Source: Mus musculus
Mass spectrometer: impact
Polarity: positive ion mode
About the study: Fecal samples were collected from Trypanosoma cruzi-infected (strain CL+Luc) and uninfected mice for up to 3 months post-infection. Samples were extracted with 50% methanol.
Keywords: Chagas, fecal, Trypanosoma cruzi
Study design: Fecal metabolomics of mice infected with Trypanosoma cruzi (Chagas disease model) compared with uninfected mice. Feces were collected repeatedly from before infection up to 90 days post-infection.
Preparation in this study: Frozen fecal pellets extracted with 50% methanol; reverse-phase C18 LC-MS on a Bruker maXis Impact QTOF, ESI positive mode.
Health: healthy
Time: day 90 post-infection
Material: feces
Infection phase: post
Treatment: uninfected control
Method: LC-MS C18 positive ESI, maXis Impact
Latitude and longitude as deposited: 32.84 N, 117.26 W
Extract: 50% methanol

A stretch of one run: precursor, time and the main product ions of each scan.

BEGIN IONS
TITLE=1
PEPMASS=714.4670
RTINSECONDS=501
103.044 28
117.096 55
175.138 34
186.126 27
313.199 22
389.255 27
419.229 22
447.294 23
477.270 19
535.309 18
593.351 19
651.393 24
709.435 28
714.466 999
END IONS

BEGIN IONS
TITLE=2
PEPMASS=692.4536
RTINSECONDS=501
103.044 19
117.095 39
157.106 21
175.137 35
233.178 17
375.203 21
389.256 18
433.244 25
447.294 23
491.285 21
549.326 16
607.369 25
665.407 19
692.453 999
END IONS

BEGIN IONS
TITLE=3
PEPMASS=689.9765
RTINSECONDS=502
103.045 446
115.081 320
117.095 999
157.108 312
157.126 410
175.136 842
233.180 505
375.202 408
389.253 358
433.240 394
491.284 417
607.367 442
663.445 364
665.411 593
END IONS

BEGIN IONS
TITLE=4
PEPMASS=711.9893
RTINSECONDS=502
99.086 381
117.096 999
175.137 800
233.179 376
331.215 304
361.188 366
389.255 388
447.295 342
477.265 374
593.351 423
651.400 367
708.476 321
708.789 386
709.441 585
END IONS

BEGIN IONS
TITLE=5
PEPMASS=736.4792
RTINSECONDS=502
99.085 30
103.043 28
117.097 72
157.128 41
175.137 57
186.127 37
233.177 38
347.170 28
389.256 27
447.296 28
463.255 28
637.373 31
695.423 38
736.479 999
END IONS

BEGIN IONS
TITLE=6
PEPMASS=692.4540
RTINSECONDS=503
103.045 29
117.096 45
175.137 32
186.127 20
233.178 25
375.205 22
389.255 31
433.242 25
491.285 31
549.325 29
607.368 27
663.450 19
665.409 28
692.453 999
END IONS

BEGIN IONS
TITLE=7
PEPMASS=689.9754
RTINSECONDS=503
103.043 329
117.096 999
157.107 312
157.127 452
161.085 344
175.137 587
186.129 369
233.178 441
375.203 308
389.257 424
491.282 425
607.365 420
663.446 308
665.409 431
END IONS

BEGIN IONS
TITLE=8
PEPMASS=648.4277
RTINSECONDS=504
117.096 140
131.075 111
175.136 84
577.354 61
586.389 89
612.418 275
612.917 264
613.423 86
645.417 174
645.470 130
645.753 71
646.089 98
646.419 114
648.427 999
END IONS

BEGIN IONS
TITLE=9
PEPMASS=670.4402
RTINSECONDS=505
117.059 26
117.095 43
157.107 19
175.137 48
233.179 29
389.218 35
389.254 20
447.259 20
447.294 24
505.302 18
563.338 24
621.388 28
641.440 21
670.440 999
END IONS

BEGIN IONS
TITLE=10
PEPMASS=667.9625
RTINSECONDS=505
117.095 999
157.127 453
175.137 832
186.123 286
233.179 552
389.250 362
447.260 633
505.299 544
505.332 378
621.380 346
641.425 505
641.942 290
664.758 318
665.437 684
END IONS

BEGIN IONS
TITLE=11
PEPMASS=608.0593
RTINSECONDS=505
117.096 211
121.105 170
163.152 230
179.182 205
189.168 160
203.184 265
215.183 165
217.199 182
257.229 144
369.354 999
370.359 320
447.293 146
606.055 294
606.391 685
END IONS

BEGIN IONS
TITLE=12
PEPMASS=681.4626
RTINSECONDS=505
103.043 331
117.095 271
157.126 169
175.136 344
313.198 143
433.243 187
491.288 169
607.369 196
665.407 170
677.939 207
678.442 293
678.939 215
679.441 907
679.775 999
END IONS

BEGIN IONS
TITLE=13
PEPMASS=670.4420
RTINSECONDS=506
117.060 19
117.096 39
175.136 36
186.126 17
233.179 18
389.251 29
447.259 21
447.297 21
505.298 24
563.340 16
621.386 16
641.437 33
641.939 18
670.440 999
END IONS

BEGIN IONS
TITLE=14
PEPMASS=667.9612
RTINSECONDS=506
99.085 403
117.059 386
117.096 771
175.136 925
313.203 374
389.248 403
447.256 486
505.302 440
563.340 414
641.442 564
641.946 413
664.766 684
665.096 999
665.432 608
END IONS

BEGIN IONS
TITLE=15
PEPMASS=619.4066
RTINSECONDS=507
117.096 59
157.127 45
175.136 49
447.292 48
461.270 48
505.340 48
583.395 336
583.896 269
584.398 112
616.066 240
616.399 363
616.734 157
617.076 53
619.407 999
END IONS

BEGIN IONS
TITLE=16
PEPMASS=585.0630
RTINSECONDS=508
89.066 532
117.095 999
133.091 337
175.135 465
177.116 246
313.205 445
331.214 235
389.256 467
437.239 543
447.295 388
462.281 267
505.342 437
582.044 238
583.393 289
END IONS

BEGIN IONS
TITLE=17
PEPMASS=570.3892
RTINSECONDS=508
99.085 370
117.095 999
133.092 563
175.138 904
313.200 579
331.213 572
389.252 775
393.215 538
411.254 480
447.296 892
509.298 493
563.373 373
567.354 882
568.341 598
END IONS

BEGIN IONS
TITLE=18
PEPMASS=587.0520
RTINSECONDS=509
117.096 131
175.139 79
255.162 70
313.201 92
389.257 199
404.243 80
447.292 125
462.286 81
505.338 167
553.317 113
584.394 141
584.881 79
585.373 145
587.050 999
END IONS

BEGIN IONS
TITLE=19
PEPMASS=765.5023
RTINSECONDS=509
99.085 23
103.044 22
117.096 90
157.108 33
175.138 56
186.129 24
233.180 27
313.206 23
389.254 37
447.294 38
579.339 23
637.381 27
695.423 28
765.502 999
END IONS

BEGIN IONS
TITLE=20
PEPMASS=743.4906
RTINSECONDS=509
99.085 32
117.095 75
157.126 32
175.138 63
186.127 33
233.178 37
389.253 33
419.229 24
447.297 38
535.311 33
593.355 25
651.394 27
709.436 28
743.489 999
END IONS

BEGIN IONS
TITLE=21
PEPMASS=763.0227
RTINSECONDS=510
99.085 306
115.081 272
117.095 999
157.126 379
175.137 919
186.129 316
233.180 532
389.252 262
505.336 249
579.339 310
637.378 389
695.418 463
753.463 257
759.512 254
END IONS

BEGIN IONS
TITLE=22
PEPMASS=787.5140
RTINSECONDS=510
99.086 30
103.045 29
117.096 67
158.080 40
175.138 51
186.128 37
233.178 36
371.245 28
389.255 47
449.238 33
623.363 33
681.408 44
739.449 35
787.515 999
END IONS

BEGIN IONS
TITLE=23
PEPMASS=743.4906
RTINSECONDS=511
99.085 22
103.044 27
117.095 57
157.109 35
175.137 57
233.178 29
389.253 23
447.294 28
477.267 23
505.336 23
593.354 23
651.392 30
709.435 23
743.488 999
END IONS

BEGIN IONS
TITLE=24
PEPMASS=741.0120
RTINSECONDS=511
103.045 322
115.080 390
117.095 999
157.107 336
157.126 311
175.137 803
186.129 322
233.178 430
389.253 401
419.231 395
447.296 401
593.350 332
651.393 453
737.494 371
END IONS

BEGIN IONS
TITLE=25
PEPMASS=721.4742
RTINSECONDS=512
117.096 59
157.124 20
175.138 45
186.128 26
233.178 24
375.201 32
389.252 31
433.241 30
447.292 24
491.286 25
549.328 21
607.370 20
665.410 21
721.474 999
END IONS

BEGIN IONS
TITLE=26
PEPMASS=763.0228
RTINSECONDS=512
115.081 315
117.096 965
157.128 364
175.137 773
186.130 330
215.151 301
233.178 456
389.253 381
447.295 379
521.297 331
695.422 433
753.464 440
759.517 999
760.011 419
END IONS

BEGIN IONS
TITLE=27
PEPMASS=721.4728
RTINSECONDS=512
117.096 66
157.108 24
175.137 41
186.128 21
233.177 24
389.254 37
433.244 21
447.294 26
491.281 28
505.334 24
549.324 30
607.366 31
665.407 25
721.473 999
END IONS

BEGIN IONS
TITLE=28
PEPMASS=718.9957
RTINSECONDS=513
99.085 330
103.044 410
117.096 999
157.125 312
175.136 847
233.180 311
375.201 353
433.244 398
447.295 388
491.285 353
549.321 335
607.367 431
665.410 416
715.472 305
END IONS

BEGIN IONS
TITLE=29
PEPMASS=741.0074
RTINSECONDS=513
103.044 362
117.096 999
157.108 322
157.125 331
175.136 693
186.128 348
205.111 333
215.148 319
233.178 318
389.255 344
419.229 303
535.313 309
709.441 378
737.500 437
END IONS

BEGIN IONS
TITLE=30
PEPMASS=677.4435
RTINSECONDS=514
117.095 87
131.075 82
175.137 72
331.209 46
447.292 46
505.329 48
620.072 58
641.434 302
641.940 240
642.439 131
674.094 48
674.425 99
675.427 66
677.446 999
END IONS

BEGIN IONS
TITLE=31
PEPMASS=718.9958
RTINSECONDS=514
99.086 451
103.044 478
115.081 289
117.095 999
157.106 309
175.137 874
186.128 325
233.177 427
389.252 373
433.241 451
447.293 463
491.284 388
549.325 429
665.412 328
END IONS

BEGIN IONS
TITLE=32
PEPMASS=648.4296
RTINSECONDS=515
117.096 139
131.077 74
175.136 85
389.251 80
403.230 53
447.294 68
505.336 67
590.731 64
612.415 438
612.919 256
613.416 157
645.415 112
645.464 55
648.425 999
END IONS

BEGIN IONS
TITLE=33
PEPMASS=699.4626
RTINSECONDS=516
99.085 24
117.096 65
157.107 25
175.138 37
186.128 28
233.178 32
389.221 23
389.256 31
447.256 28
447.289 30
505.304 27
670.466 24
679.422 26
699.460 999
END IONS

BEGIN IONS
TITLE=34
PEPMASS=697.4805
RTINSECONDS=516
99.086 330
108.090 333
115.080 446
117.095 999
157.126 433
175.135 725
233.178 501
389.222 359
389.254 456
447.257 297
447.295 354
505.331 338
563.343 415
670.452 418
END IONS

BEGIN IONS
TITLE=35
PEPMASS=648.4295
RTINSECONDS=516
117.096 174
175.136 71
233.178 40
447.292 66
505.327 40
612.414 271
612.918 194
613.419 90
621.415 52
644.748 44
645.076 101
645.413 100
645.467 55
648.427 999
END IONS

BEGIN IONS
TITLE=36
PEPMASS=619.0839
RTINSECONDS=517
87.047 380
89.065 383
117.096 999
133.091 463
175.137 725
233.179 421
331.219 485
389.256 604
447.294 580
481.268 376
505.341 463
539.308 389
597.349 493
616.065 400
END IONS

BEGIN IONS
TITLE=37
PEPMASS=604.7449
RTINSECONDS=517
117.096 999
133.091 603
175.135 680
233.179 561
313.202 704
331.211 656
369.352 908
385.353 412
389.254 989
437.237 467
447.292 819
505.338 676
553.322 431
563.375 544
END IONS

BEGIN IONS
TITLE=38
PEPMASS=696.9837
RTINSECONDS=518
87.050 341
117.059 416
117.095 999
133.090 383
175.136 698
233.177 320
389.219 361
389.249 518
447.288 414
505.299 304
563.339 331
621.390 439
670.456 320
679.418 458
END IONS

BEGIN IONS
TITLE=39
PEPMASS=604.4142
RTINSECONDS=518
117.096 836
133.091 278
157.126 320
175.136 567
177.118 416
313.198 388
331.215 348
389.251 999
437.234 260
447.295 533
491.306 260
495.277 336
505.333 540
553.317 409
END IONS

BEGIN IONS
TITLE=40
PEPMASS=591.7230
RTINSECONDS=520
117.095 136
133.092 47
175.136 73
313.202 80
331.209 70
389.255 140
393.212 55
447.297 126
505.338 77
556.355 49
563.374 78
567.336 48
589.373 56
591.721 999
END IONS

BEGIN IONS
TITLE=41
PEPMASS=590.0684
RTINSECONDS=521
115.079 451
117.096 999
175.136 619
177.115 380
313.204 514
331.216 431
389.254 992
447.291 633
451.252 433
498.316 352
505.338 624
563.378 471
567.334 577
586.719 413
END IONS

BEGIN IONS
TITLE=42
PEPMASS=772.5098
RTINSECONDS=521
103.044 27
117.096 60
157.109 26
175.137 46
186.128 25
233.177 24
389.252 30
447.295 24
535.313 31
593.353 23
651.392 23
709.432 25
767.482 24
772.507 999
END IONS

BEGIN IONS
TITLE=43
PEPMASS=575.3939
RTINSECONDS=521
117.096 735
157.112 254
175.139 506
186.129 238
313.199 355
331.204 243
349.186 274
389.254 999
429.280 311
447.286 670
448.297 256
465.265 275
476.300 317
505.332 563
END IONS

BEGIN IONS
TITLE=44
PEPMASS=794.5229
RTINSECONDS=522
117.095 66
157.107 33
157.125 32
175.137 74
186.129 42
215.149 37
233.178 33
389.256 37
405.211 29
447.293 33
637.378 42
695.421 27
753.461 40
794.521 999
END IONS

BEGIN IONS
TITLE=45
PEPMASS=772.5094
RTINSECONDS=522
103.044 23
117.096 68
157.107 31
175.138 43
186.128 33
361.185 26
389.254 36
447.296 37
505.336 34
593.354 31
651.395 29
709.437 26
767.475 36
772.509 999
END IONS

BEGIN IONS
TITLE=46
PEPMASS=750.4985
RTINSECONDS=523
117.096 57
175.138 61
233.180 30
389.254 32
433.245 31
447.293 35
549.326 31
665.416 31
723.453 33
747.487 73
747.824 61
748.158 49
748.493 28
750.496 999
END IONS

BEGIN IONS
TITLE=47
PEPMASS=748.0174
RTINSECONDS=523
103.044 461
117.096 999
157.109 356
157.128 427
175.137 896
186.128 444
233.178 430
389.256 502
491.288 409
549.324 485
607.369 396
665.409 389
723.453 373
745.184 543
END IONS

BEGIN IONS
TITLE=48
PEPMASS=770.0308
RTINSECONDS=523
115.080 323
117.096 999
157.110 359
157.126 331
175.137 721
233.180 404
389.254 471
419.230 316
447.296 338
477.266 300
651.394 321
709.436 333
766.519 394
767.483 417
END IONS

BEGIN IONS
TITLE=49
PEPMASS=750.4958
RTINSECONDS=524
103.044 30
117.095 50
175.135 43
186.128 31
233.178 34
389.251 34
433.245 36
447.293 32
491.289 34
665.410 35
747.488 52
747.819 53
748.161 40
750.495 999
END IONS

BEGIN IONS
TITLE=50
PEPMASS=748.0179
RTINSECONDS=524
99.086 363
103.043 389
117.095 999
157.126 338
175.138 783
186.129 407
233.179 399
433.246 403
447.298 390
549.325 415
723.453 483
744.852 384
745.178 374
745.515 409
END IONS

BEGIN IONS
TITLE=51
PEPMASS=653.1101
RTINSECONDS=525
99.085 420
117.096 999
133.091 616
157.125 445
175.138 750
233.177 535
389.255 707
447.296 461
505.339 490
563.379 641
595.739 571
641.370 367
649.752 490
650.434 459
END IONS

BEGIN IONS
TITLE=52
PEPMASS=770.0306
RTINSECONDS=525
99.086 249
115.081 284
117.095 575
157.126 299
175.137 500
186.127 340
233.179 348
389.253 284
447.295 390
651.392 254
709.439 249
766.019 261
766.524 999
767.026 309
END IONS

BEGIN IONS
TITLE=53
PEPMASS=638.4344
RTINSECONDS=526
99.086 337
115.079 400
117.095 999
133.089 507
175.138 413
177.119 435
233.178 345
313.200 439
389.254 508
447.294 623
505.333 506
563.383 399
621.422 340
635.417 332
END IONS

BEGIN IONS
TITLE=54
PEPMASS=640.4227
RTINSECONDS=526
89.065 63
99.084 42
117.095 111
133.091 57
175.137 62
177.116 44
389.250 80
447.293 122
505.335 88
563.380 89
597.350 59
637.396 44
638.394 42
640.420 999
END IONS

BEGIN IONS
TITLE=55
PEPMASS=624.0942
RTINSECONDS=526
89.065 291
99.087 271
115.080 277
117.096 493
133.091 422
175.136 410
313.200 358
389.251 644
447.293 498
505.338 313
549.348 266
563.374 279
621.418 396
622.030 999
END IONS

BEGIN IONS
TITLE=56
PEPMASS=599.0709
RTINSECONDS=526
103.045 234
117.096 205
133.090 177
175.136 266
233.178 187
313.202 205
389.252 318
447.292 325
505.333 185
595.333 171
596.060 927
596.393 999
596.729 436
597.065 374
END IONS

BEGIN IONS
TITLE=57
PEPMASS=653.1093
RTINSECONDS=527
89.065 560
117.096 888
133.090 505
175.137 820
233.178 455
447.293 502
505.330 550
563.380 424
583.331 536
641.368 608
649.409 601
649.754 999
650.087 881
650.417 568
END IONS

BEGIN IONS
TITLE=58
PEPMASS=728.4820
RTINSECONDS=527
99.087 27
117.060 28
117.096 53
175.136 40
186.126 30
233.176 26
389.252 37
447.258 36
447.287 35
505.302 36
563.342 34
621.385 32
679.425 34
728.482 999
END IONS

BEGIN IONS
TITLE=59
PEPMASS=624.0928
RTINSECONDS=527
115.081 452
117.096 999
133.090 508
175.137 515
233.179 465
389.252 747
437.239 361
447.298 745
491.304 353
505.336 632
563.378 381
611.363 437
621.413 527
622.032 894
END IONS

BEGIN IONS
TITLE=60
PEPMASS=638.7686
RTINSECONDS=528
89.064 402
117.096 999
133.092 492
175.136 766
313.202 362
331.215 423
389.252 713
447.293 940
505.340 906
539.309 364
563.374 392
597.346 609
621.416 357
635.419 414
END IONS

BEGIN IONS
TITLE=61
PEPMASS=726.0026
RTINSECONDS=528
117.095 999
157.127 270
175.137 660
186.127 382
233.180 363
389.222 288
389.250 460
447.261 276
447.291 344
505.304 298
563.339 364
621.382 296
679.426 300
699.478 276
END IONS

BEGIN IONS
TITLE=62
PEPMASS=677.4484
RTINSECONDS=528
117.096 129
131.075 55
175.136 71
389.251 61
447.293 65
621.415 53
641.437 320
641.940 150
642.439 70
674.107 150
674.447 190
674.774 82
675.104 53
677.447 999
END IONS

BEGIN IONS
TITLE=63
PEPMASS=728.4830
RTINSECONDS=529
99.086 23
117.059 35
117.095 57
175.137 39
233.179 29
389.219 25
389.252 39
447.262 27
447.295 37
505.304 26
505.335 33
563.342 34
679.430 29
728.483 999
END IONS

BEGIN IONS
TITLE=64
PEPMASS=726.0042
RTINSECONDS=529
99.087 278
117.096 999
157.126 312
175.138 803
233.179 650
389.217 360
389.253 512
447.259 437
447.297 673
505.302 454
563.339 416
621.383 376
679.424 355
699.477 400
END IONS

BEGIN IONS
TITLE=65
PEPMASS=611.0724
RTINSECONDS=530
117.097 110
144.082 52
157.126 50
175.137 106
371.245 51
389.256 118
393.213 72
440.269 51
447.295 126
505.337 103
563.376 90
567.340 57
609.375 50
611.071 999
END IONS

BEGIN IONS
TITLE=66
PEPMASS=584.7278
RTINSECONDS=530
99.085 166
117.096 199
133.092 120
299.143 881
300.145 114
331.211 114
389.249 254
447.292 250
505.334 130
581.385 839
581.720 999
582.050 366
582.374 808
582.870 342
END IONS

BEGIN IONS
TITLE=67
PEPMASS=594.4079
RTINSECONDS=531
117.096 999
133.091 400
175.137 724
313.204 450
349.187 479
389.253 768
407.231 401
447.295 857
448.299 347
476.295 391
505.335 919
563.377 594
581.353 464
591.381 449
END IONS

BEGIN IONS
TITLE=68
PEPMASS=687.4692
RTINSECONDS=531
87.050 301
89.065 251
117.097 999
133.090 434
157.126 243
175.138 534
177.117 266
233.176 216
447.296 210
629.423 482
629.761 301
630.091 261
684.112 307
684.448 311
END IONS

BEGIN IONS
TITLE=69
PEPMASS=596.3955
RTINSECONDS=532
117.096 96
157.127 48
175.138 99
313.203 105
349.186 78
371.239 52
389.250 118
447.291 161
465.268 49
476.295 53
505.333 145
563.374 110
581.357 56
596.396 999
END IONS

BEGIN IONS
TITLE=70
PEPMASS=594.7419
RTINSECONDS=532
87.049 398
99.084 371
117.095 870
175.137 567
331.213 387
349.186 656
389.249 918
407.229 411
447.292 999
465.270 359
505.334 958
563.373 775
581.350 374
591.378 469
END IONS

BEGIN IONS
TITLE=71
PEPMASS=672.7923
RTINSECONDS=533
99.085 69
115.080 48
117.095 124
133.090 137
175.137 76
177.117 59
447.291 59
505.336 50
614.747 54
669.439 179
669.771 84
669.952 159
670.456 999
670.958 891
END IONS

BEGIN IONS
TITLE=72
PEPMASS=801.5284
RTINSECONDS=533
99.085 30
117.096 72
157.127 29
175.137 48
186.128 35
233.179 28
389.254 43
419.230 35
447.296 44
505.334 32
651.393 37
709.437 32
767.479 43
801.527 999
END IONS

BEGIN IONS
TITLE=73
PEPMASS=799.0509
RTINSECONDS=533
99.084 466
103.044 476
117.096 999
157.128 463
175.136 848
186.128 463
233.178 630
389.252 469
419.225 383
447.293 462
593.354 386
709.436 376
767.479 391
795.535 405
END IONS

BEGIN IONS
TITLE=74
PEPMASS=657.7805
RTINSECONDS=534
99.085 328
115.079 420
117.095 999
133.090 866
157.125 340
175.137 431
177.116 490
233.179 364
389.249 338
447.290 384
505.332 342
654.756 433
655.094 471
655.421 514
END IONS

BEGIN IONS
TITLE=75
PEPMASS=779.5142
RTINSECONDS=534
103.044 28
117.095 63
157.125 31
175.136 43
186.128 34
233.176 31
375.202 27
389.252 47
433.239 27
447.294 40
491.284 33
665.408 30
723.447 35
779.514 999
END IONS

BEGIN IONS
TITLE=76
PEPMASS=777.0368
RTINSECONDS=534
99.086 307
103.044 358
115.079 297
117.095 782
157.127 449
175.137 999
186.127 537
233.178 475
389.251 389
433.242 507
447.293 459
505.333 360
607.366 362
665.405 363
END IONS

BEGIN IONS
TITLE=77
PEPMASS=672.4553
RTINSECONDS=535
89.065 94
117.096 167
133.090 98
175.136 106
233.181 74
389.250 85
447.293 126
505.334 89
563.379 90
669.095 138
669.437 249
669.770 118
669.944 148
670.457 999
END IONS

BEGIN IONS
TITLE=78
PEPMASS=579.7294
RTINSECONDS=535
115.081 444
117.094 895
133.092 476
175.136 451
233.178 530
299.142 932
313.200 453
331.209 493
363.198 497
389.255 765
447.293 999
537.318 439
576.369 462
576.708 650
END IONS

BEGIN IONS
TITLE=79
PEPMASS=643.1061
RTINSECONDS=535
87.051 476
89.063 431
99.086 505
117.096 999
133.090 705
157.125 410
175.136 438
177.117 417
233.180 399
447.291 502
505.333 433
640.082 871
640.420 794
640.752 472
END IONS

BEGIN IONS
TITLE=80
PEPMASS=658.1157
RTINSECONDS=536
89.063 325
99.086 329
115.079 354
117.095 999
133.090 688
157.126 417
175.137 617
177.115 378
389.249 590
447.295 638
505.333 456
563.375 319
621.411 405
655.404 444
END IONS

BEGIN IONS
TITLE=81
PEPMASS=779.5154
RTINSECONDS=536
103.043 30
117.096 61
157.110 31
157.125 32
175.137 63
186.128 34
233.178 31
389.255 31
447.295 37
505.334 37
607.366 33
665.418 29
723.451 32
779.516 999
END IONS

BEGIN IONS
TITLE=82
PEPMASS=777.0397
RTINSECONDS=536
99.086 328
103.045 370
115.080 336
117.096 999
157.128 372
175.137 828
233.178 478
375.201 317
447.299 325
505.336 430
563.379 340
665.412 365
723.459 323
773.523 324
END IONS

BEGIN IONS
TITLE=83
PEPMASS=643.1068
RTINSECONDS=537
89.065 558
99.085 651
117.096 999
133.090 519
144.083 355
157.126 440
175.137 615
389.247 385
447.293 642
549.355 400
563.376 457
621.420 395
640.419 576
640.753 368
END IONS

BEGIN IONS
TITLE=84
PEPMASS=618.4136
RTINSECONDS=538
99.087 88
117.096 246
133.092 113
175.137 144
389.253 153
421.204 88
447.295 185
505.334 109
563.381 81
615.064 100
615.406 968
615.741 999
616.077 611
616.409 217
END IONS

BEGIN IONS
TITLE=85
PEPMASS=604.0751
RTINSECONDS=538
87.051 321
117.095 792
157.129 236
175.138 587
313.201 271
331.215 246
389.255 453
447.297 612
505.335 640
563.380 306
600.724 499
601.060 999
601.399 779
601.733 305
END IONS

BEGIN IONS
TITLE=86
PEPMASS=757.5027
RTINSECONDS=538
117.096 60
175.138 53
186.128 50
233.179 33
389.256 41
447.261 38
447.294 46
505.313 30
563.344 34
563.372 30
621.386 29
679.428 32
737.472 42
757.504 999
END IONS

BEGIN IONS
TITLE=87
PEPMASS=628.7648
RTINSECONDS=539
99.086 285
117.096 999
133.090 432
157.125 297
175.137 533
233.177 426
389.251 484
393.216 311
447.295 760
505.336 447
563.378 331
621.420 290
625.387 494
625.746 352
END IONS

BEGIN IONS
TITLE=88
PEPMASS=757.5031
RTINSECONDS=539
117.059 28
117.096 65
157.108 28
175.137 48
233.178 25
389.218 29
389.253 36
447.260 33
447.292 41
505.332 35
563.341 41
679.430 34
737.471 33
757.503 999
END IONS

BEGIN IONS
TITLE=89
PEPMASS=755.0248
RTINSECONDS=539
117.096 584
157.126 245
175.136 368
186.128 275
233.179 219
389.254 266
447.256 218
447.297 399
679.425 254
737.471 229
752.163 732
752.494 999
752.830 671
753.162 269
END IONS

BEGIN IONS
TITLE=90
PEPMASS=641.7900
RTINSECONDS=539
89.066 272
117.096 479
133.091 345
175.138 581
389.252 506
433.265 273
437.239 317
447.294 496
505.334 492
563.384 331
621.417 287
639.414 999
639.746 821
640.082 524
END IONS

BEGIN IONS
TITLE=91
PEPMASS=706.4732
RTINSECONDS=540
89.065 143
99.085 176
117.096 350
133.090 210
144.081 143
157.127 131
175.139 219
177.117 154
233.178 135
670.456 202
670.963 199
681.436 116
703.458 126
706.470 999
END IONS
